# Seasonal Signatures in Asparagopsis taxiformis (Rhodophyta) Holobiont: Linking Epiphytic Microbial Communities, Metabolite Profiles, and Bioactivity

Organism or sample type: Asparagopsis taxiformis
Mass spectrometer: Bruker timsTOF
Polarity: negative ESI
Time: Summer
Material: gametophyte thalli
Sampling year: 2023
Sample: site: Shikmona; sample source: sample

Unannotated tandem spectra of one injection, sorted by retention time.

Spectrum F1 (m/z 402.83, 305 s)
LARGE	402.83, 160.84, 158.84, 126.90

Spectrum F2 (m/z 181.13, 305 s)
LARGE	180.84

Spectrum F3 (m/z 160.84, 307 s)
LARGE	160.84

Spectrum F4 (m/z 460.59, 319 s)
LARGE	126.90

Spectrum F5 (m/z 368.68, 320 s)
LARGE	160.84, 158.84
MEDIUM	126.90

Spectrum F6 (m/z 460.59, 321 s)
LARGE	136.88

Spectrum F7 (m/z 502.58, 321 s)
LARGE	490.78, 440.18, 126.91, 112.99

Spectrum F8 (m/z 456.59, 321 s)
LARGE	126.91
MEDIUM	182.82, 162.84

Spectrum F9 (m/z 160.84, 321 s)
LARGE	145.07

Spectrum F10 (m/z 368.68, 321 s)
LARGE	158.84
MEDIUM	160.84
SMALL	242.87

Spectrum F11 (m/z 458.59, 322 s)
LARGE	364.87, 126.90

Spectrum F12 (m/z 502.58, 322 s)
LARGE	126.90
MEDIUM	440.19, 217.11

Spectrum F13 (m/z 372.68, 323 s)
LARGE	160.84
MEDIUM	162.84, 158.84

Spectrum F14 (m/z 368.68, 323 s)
LARGE	158.85
MEDIUM	160.84, 126.91

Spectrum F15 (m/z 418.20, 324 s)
LARGE	418.20, 190.10, 163.09, 160.85, 126.91
MEDIUM	220.14, 205.07, 191.10, 148.06

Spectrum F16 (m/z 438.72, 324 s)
LARGE	162.84, 160.84
MEDIUM	374.67, 334.90, 158.85

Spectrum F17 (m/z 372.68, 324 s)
LARGE	160.84
MEDIUM	162.84
SMALL	238.75, 160.57, 158.85, 126.91

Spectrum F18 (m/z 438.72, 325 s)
LARGE	162.84, 160.84
MEDIUM	372.67

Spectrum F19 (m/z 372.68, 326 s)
LARGE	160.84
MEDIUM	162.84, 158.84, 126.91
SMALL	296.39

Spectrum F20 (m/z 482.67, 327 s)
LARGE	126.90

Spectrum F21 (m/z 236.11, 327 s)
LARGE	192.12

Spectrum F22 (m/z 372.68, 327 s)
LARGE	160.84
MEDIUM	162.84, 158.85
SMALL	250.75, 126.91

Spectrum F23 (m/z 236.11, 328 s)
LARGE	177.09

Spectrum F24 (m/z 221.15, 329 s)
LARGE	221.15, 205.12

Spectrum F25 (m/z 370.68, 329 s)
LARGE	160.84, 158.85
MEDIUM	126.90
SMALL	162.84

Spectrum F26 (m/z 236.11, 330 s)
LARGE	177.09

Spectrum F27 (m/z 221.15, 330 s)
LARGE	221.15

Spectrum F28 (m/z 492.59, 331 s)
LARGE	126.91

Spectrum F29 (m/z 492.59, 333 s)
LARGE	126.91

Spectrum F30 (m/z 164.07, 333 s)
LARGE	164.07, 121.05
MEDIUM	149.05, 136.08
SMALL	120.05

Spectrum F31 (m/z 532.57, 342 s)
LARGE	252.75, 250.75
MEDIUM	126.90
SMALL	370.74

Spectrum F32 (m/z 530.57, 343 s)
LARGE	252.75, 250.75
MEDIUM	370.74, 254.75, 248.75, 244.77, 126.90
SMALL	449.29

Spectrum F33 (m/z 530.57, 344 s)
LARGE	250.75
MEDIUM	252.75, 248.76, 126.90
SMALL	450.15, 398.14, 371.74, 370.74, 182.83

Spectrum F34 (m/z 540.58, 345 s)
LARGE	126.91

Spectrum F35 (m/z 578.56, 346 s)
LARGE	252.75, 250.75
MEDIUM	126.91
SMALL	578.56, 418.73, 372.73, 254.75

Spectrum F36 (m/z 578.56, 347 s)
LARGE	252.75, 250.75
MEDIUM	372.74, 126.90
SMALL	578.56, 420.71, 370.74, 254.75, 248.76

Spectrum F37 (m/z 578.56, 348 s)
LARGE	252.75, 250.75
MEDIUM	372.73, 248.75, 126.90
SMALL	578.55, 576.56, 421.66, 420.72, 418.73, 389.07, 378.73, 374.74, 370.74, 254.75, 251.76, 116.53

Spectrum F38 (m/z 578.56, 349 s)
LARGE	252.75, 250.75
MEDIUM	578.56, 372.74, 254.75, 126.91
SMALL	432.72, 421.67, 419.67, 418.73, 371.75, 370.74, 368.75, 248.76, 218.03

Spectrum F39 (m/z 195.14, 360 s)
LARGE	195.14

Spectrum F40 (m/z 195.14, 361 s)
LARGE	195.14
MEDIUM	136.92

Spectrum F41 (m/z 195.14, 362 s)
LARGE	195.14

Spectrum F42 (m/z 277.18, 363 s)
LARGE	277.18, 126.90

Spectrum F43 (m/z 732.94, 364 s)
LARGE	126.90

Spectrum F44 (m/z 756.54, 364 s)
LARGE	498.75, 276.80
MEDIUM	595.70, 594.69, 476.79, 126.90

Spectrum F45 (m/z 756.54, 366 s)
LARGE	276.80
MEDIUM	595.69, 514.78, 500.75, 476.98, 476.78, 474.78, 473.79, 420.84, 294.91, 240.75, 180.83

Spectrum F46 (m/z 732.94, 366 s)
LARGE	126.90

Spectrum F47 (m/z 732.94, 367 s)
LARGE	126.91

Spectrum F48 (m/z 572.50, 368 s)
LARGE	126.90

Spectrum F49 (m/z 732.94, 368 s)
LARGE	126.90

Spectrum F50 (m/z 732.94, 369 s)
LARGE	126.91

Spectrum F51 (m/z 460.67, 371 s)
LARGE	126.91
